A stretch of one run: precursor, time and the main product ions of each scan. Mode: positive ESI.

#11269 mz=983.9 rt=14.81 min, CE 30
strong (>30%): 74.0 110.9 168.0 218.1 240.1 241.9 246.3 250.1 301.5 301.5 324.0 380.8 422.5 729.9 766.6 775.3 904.7

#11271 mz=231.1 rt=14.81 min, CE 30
strong (>30%): 60.8 62.8 62.9 65.4 68.1 71.0 71.0 103.6 113.9 184.3 225.7

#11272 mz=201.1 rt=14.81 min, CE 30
strong (>30%): 52.7 62.8 65.2 65.3 65.4 68.0 68.0 70.9 77.2 84.4 125.5 131.1 133.4 133.8 142.6 145.6 150.5 168.5

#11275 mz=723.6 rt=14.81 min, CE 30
strong (>30%): 56.6 57.7 60.9 61.4 64.6 68.2 71.0 71.0 71.9 77.3 92.0 98.6 224.9 266.4 301.5 315.7 381.3 423.2

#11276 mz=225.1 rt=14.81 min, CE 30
strong (>30%): 222.7
medium (5-30%): 62.9 65.5 67.6 77.5 86.4 87.6 97.4 102.2 109.1 124.2 133.7 194.0 197.8

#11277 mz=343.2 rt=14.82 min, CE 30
strong (>30%): 62.8 62.8 63.2 65.3 65.4 68.0 68.1 68.1 70.5 77.2 97.2 123.7 127.6 141.4 222.1 225.3 245.1 280.4

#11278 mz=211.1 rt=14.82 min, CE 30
strong (>30%): 52.5 55.7 56.2 58.0 60.3 60.4 62.8 68.0 68.1 83.2 84.3 88.2 112.4 115.0 123.2 138.9 163.6 169.1

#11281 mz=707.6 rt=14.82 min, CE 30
strong (>30%): 62.9 65.5 68.2 71.1 71.3 72.0 88.5 145.9 222.6 222.6 229.5 301.5 304.5 348.4 353.5 427.8 462.8 666.4

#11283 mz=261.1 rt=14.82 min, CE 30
strong (>30%): 53.8 57.1 58.2 62.9 63.0 65.5 68.2 69.4 77.3 77.4 80.1 88.2 97.4 107.6 130.7 144.4 151.5

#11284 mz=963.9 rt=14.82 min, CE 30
strong (>30%): 221.5 301.5
medium (5-30%): 71.0 74.8 100.3 163.1 228.3 240.4 245.9 266.2 272.4 308.2 447.6 481.6 526.2 591.5 734.1 957.1

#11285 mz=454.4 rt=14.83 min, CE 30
strong (>30%): 221.5 221.5 301.5
medium (5-30%): 56.7 61.0 69.5 69.6 78.1 89.3 92.5 114.6 118.4 126.9 171.2 218.2 222.3 241.0 390.0

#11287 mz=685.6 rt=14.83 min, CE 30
strong (>30%): 221.1 221.1 301.5
medium (5-30%): 65.5 65.6 68.4 71.0 84.8 99.8 136.4 166.4 211.2 232.0 311.9 421.9 524.8 534.8

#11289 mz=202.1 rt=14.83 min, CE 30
strong (>30%): 53.5 58.1 62.1 62.9 65.4 65.5 66.2 72.0 74.1 81.1 95.9 96.4 102.6 107.5 115.3 116.5 154.7 191.3

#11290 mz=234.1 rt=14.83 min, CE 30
strong (>30%): 57.8 58.1 59.5 62.8 65.3 65.3 65.4 79.8 81.7 83.3 86.4 89.4 107.4 118.1 124.9 135.3 148.3 156.1

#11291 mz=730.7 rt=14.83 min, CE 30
strong (>30%): 52.4 54.5 66.0 69.2 73.2 73.8 81.8 124.1 131.1 180.3 185.2 203.7 294.5 301.5 301.5 326.3 429.0 495.0

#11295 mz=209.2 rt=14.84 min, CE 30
strong (>30%): 62.5 65.3 77.1 77.2 77.2 84.5 90.4 92.6 93.7 98.1 101.6 102.3 115.0 130.2

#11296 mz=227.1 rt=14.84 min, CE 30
strong (>30%): 61.6 62.3 62.7 62.8 65.4 66.9 81.6 82.4 97.4 101.9 148.7 175.9 223.1 224.3 227.2
medium (5-30%): 53.0

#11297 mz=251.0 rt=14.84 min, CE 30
strong (>30%): 55.8 58.0 58.8 62.3 62.5 63.5 63.8 66.0 68.3 68.7 74.0 89.2 93.0 113.1 151.4 183.0 216.0 224.3

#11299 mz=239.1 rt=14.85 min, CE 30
strong (>30%): 54.3 57.5 62.3 64.9 70.4 76.3 83.8 87.9 159.0 160.6 170.7 173.6 174.6 189.6 193.1 202.8 224.8

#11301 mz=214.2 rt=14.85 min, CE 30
strong (>30%): 52.3 53.1 64.9 68.2 76.7 76.7 91.3 123.8 140.3 161.9 162.9 193.5 196.7

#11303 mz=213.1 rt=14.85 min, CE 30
strong (>30%): 52.9 57.9 63.2 63.2 74.2 97.8 99.9 100.1 101.5 106.7 115.1 129.3 151.5

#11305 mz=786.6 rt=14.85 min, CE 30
strong (>30%): 62.1 65.5 65.5 65.5 68.2 71.1 77.3 89.9 157.6 159.0 212.6 225.6 225.6 318.0 345.6 352.4 410.6 421.9

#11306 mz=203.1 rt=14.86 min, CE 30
strong (>30%): 50.5 51.4 53.1 57.8 59.5 60.5 61.8 62.9 65.5 65.5 65.5 116.5 142.6 150.4 154.7 160.3 194.4 201.1

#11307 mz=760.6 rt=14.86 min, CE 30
strong (>30%): 56.1 62.9 63.0 63.0 88.6 88.6 96.6 101.9 131.1 156.2 219.5 223.1 297.7 301.5 301.5 450.9 507.1 729.5

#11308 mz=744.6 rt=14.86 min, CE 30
strong (>30%): 63.0 66.6 71.1 77.5 80.9 99.1 99.8 174.1 186.7 213.8 224.2 259.4 275.2 301.5 405.8 489.5 669.3 707.6

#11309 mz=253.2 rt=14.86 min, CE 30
strong (>30%): 51.5 51.9 61.2 63.5 63.5 66.1 66.1 68.9 78.2 78.2 81.4 89.4 121.1 124.0 129.2 175.6 224.2 224.2

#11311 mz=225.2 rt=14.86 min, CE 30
strong (>30%): 55.8 62.9 63.0 65.0 65.5 65.5 65.6 66.2 68.2 68.3 75.9 96.7 102.5 103.5 104.3 129.5 167.8 207.7

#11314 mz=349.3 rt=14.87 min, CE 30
strong (>30%): 53.1 53.2 55.8 61.8 62.8 65.3 65.6 65.6 71.0 77.2 100.2 147.8 149.5 203.1 205.6 239.0 301.5 330.5

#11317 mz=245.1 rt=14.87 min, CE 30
strong (>30%): 55.5 55.8 61.1 62.2 63.0 67.3 68.2 71.1 77.3 87.1 99.2 182.1 210.2 223.7 225.1

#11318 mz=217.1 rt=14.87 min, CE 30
strong (>30%): 52.9 60.2 60.6 62.1 65.3 65.4 65.5 66.9 72.6 74.2 76.8 91.9 102.1 113.3 113.7 188.9 208.4 210.6

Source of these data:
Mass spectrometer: Thermo Q Exactive HF-X Orbitrap
Method: reversed phase C30, polarity switching
Run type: pooled QC
This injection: chromatography: Reversed phase; Thermo Accucore C30 (150 x 2.1 mm, 2.6 µm); sample source: Plasma VLDL Fraction; material: Blood (plasma); sec fraction: QC Pool
Project: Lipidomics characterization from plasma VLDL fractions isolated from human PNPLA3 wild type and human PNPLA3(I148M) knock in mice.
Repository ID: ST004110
